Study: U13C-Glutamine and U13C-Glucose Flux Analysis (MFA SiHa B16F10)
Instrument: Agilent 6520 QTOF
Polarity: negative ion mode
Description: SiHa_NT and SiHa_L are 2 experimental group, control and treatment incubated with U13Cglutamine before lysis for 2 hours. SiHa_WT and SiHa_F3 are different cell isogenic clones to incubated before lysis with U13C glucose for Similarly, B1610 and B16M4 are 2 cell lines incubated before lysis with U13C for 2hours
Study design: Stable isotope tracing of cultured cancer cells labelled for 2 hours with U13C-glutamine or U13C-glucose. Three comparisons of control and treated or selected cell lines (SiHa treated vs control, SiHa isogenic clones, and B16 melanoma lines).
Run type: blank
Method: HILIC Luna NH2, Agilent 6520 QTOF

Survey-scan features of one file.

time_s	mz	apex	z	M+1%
1346	215.915	9.4e2	-	-
1347	198.955	2.1e3	-	-
1347	361.900	1.4e3	-	-
1348	400.867	1.4e3	-	-
1348	537.809	1.1e3	-	-
1348	252.927	1.1e3	-	-
1348	705.986	9.6e2	-	-
1348	941.717	9.3e2	-	-
1349	177.042	1.9e3	-	-
1349	742.760	1.7e3	-	-
1349	265.006	1.6e3	-	-
1349	116.964	1.4e3	-	-
1349	332.890	1.3e3	-	-
1349	297.029	1.1e3	-	-
1349	263.101	1.0e3	-	-
1349	443.956	9.7e2	-	-
1349	909.748	9.5e2	-	-
1349	371.000	9.4e2	-	-
1350	235.922	1.1e3	-	-
1350	659.793	1.1e3	-	-
1350	296.888	1.0e3	-	-
1350	138.986	9.5e2	-	-
1351	647.821	1.8e3	-	-
1351	564.852	1.2e3	-	-
1351	318.147	9.7e2	-	-
1351	526.833	9.5e2	-	-
1352	295.892	2.0e3	-	-
1352	485.881	1.8e3	-	-
1352	192.072	1.6e3	-	-
1352	576.827	1.3e3	-	-
1352	838.747	1.3e3	-	-
1352	968.715	1.1e3	-	-
1352	890.745	9.9e2	-	-
1353	168.969	1.4e3	-	-
1353	665.813	1.2e3	-	-
1353	276.977	9.9e2	-	-
1353	291.108	9.2e2	-	-
1354	294.987	1.3e3	-	-
1354	788.762	1.1e3	-	-
1355	438.883	2.1e3	-	-
